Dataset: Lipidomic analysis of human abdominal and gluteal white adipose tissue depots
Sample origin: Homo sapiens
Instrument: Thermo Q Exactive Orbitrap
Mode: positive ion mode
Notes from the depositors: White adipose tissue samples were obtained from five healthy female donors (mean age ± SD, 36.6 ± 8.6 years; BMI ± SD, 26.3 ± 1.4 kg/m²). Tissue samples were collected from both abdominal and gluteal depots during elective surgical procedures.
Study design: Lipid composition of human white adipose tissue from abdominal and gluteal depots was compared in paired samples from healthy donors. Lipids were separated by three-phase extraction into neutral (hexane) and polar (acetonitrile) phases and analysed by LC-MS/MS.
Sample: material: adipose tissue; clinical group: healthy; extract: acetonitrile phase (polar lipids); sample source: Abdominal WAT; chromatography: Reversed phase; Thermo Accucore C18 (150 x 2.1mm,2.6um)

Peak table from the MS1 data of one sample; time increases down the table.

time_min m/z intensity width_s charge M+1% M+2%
0.76 316.2122 1.9e8 8 - - -
0.76 272.1860 8.7e7 8 - - -
0.76 599.3910 4.1e7 8 1 33 -
0.76 485.3594 3.6e7 8 1 27 5
0.76 555.3649 3.0e7 8 - - -
0.76 300.1991 2.6e7 8 1 9 26
0.76 441.3330 1.3e7 8 1 27 4
0.76 360.2384 1.1e7 13 - - -
0.76 346.2227 8.5e6 8 - - -
0.76 527.3700 6.9e6 8 - - -
0.76 330.2278 6.1e6 8 - - -
0.76 288.2173 5.3e6 8 - - -
0.76 483.3439 2.1e6 10 - - -
0.76 529.3866 2.0e6 10 - - -
0.76 557.3708 1.8e6 10 - - -
0.76 264.6905 1.5e6 8 - - -
0.76 344.2280 1.5e6 8 - - -
0.76 743.4327 1.5e6 8 - - -
0.76 388.2548 1.4e6 8 - - -
0.76 310.2211 1.3e6 8 - - -
0.76 362.9266 1.2e6 8 - - -
0.76 305.7071 1.1e6 8 2 59 -
0.76 283.1758 1.0e6 10 - - -
0.76 420.8856 1.0e6 8 - - -
0.76 644.4207 9.5e5 8 - - -
0.76 432.2808 9.4e5 10 - - -
0.76 314.2330 9.3e5 13 - - -
0.76 352.8976 9.2e5 8 - - -
0.76 267.1710 9.2e5 13 - - -
0.76 258.2066 9.0e5 8 - - -
0.76 541.3492 8.0e5 10 - - -
0.76 256.1911 7.3e5 10 - - -
0.81 257.1628 3.6e8 8 1 15 1
0.81 491.3365 1.6e8 8 1 32 5
0.81 273.1367 5.1e7 8 1 17 7
0.81 507.3106 5.6e6 8 1 32 -
0.81 298.1895 2.8e6 8 - - -
0.81 286.2016 2.4e6 10 - - -
0.81 258.1601 2.3e6 8 - - -
0.81 305.1575 2.0e6 10 - - -
0.81 430.9148 1.2e6 10 - - -
0.85 430.2444 1.8e6 11 - - -
0.85 713.4231 1.5e6 13 1 46 -
0.85 282.1316 8.8e5 11 - - -
0.85 393.2518 6.8e5 11 - - -
0.89 251.1759 1.6e7 13 1 15 -
0.89 406.2959 9.8e6 8 1 25 -
0.89 292.2639 2.2e6 8 - - -
0.89 273.1677 1.1e6 13 - - -
0.89 357.2152 9.5e5 11 2 37 -
0.89 262.2190 8.2e5 8 - - -
0.89 324.2538 7.4e5 8 - - -
0.94 451.1655 6.6e6 11 1 23 -
0.94 494.3483 3.4e6 11 1 31 -
0.94 424.3065 1.5e6 16 - - -
0.98 262.2381 3.5e7 8 1 15 6
0.98 478.3536 3.2e6 14 1 33 -
0.98 388.2852 2.2e6 11 - - -
0.98 419.7755 2.0e6 24 2 50 -
0.98 290.2503 1.6e6 11 1 17 -
0.98 261.1103 1.4e6 8 - - -
0.98 882.5693 9.2e5 24 1 56 14
0.98 380.2803 7.2e5 8 - - -
1.03 462.3585 4.7e7 11 1 31 5
1.03 441.7886 5.5e6 24 2 51 -
1.03 260.2589 3.6e6 8 - - -
1.03 498.8046 2.9e6 27 2 56 -
1.03 506.3847 1.8e6 11 - - -
1.03 362.7593 1.2e6 21 2 43 -
1.03 453.2603 9.6e5 8 - - -
1.07 384.7727 3.2e6 29 2 51 -
1.07 318.1915 1.7e6 8 - - -
1.07 425.7755 1.0e6 16 2 56 -
1.07 448.3056 6.8e5 13 - - -
1.07 255.1959 6.7e5 16 - - -
1.12 274.2744 3.5e8 11 1 17 2
1.12 460.2700 1.2e8 8 1 29 5
1.12 415.2121 1.1e8 8 1 27 4
1.12 432.2388 8.0e7 8 1 26 4
1.12 286.1440 1.4e7 11 1 20 -
1.12 459.2477 1.1e7 8 1 23 -
1.12 437.1941 1.1e7 8 1 20 -
1.12 318.3006 9.9e6 8 1 17 -
1.12 381.2025 8.7e6 8 1 20 -
1.12 453.1681 7.8e6 11 1 25 -
1.12 475.2213 6.9e6 8 1 26 -
1.12 322.2379 5.9e6 11 - - -
1.12 318.2813 4.9e6 13 1 14 -
1.12 649.3856 4.7e6 8 - - -
1.12 437.2653 4.1e6 11 1 18 -
1.12 281.1386 4.0e6 8 - - -
1.12 458.2349 3.0e6 8 - - -
1.12 441.2081 1.9e6 8 - - -
1.12 260.2225 1.1e6 16 - - -
1.12 317.2851 9.7e5 11 - - -
1.12 850.5430 9.4e5 13 1 47 -
1.12 439.3146 8.3e5 11 - - -
1.12 816.5689 7.8e5 13 1 33 -
1.16 454.2920 3.3e7 11 1 27 5
1.16 482.3233 9.1e6 11 1 26 -
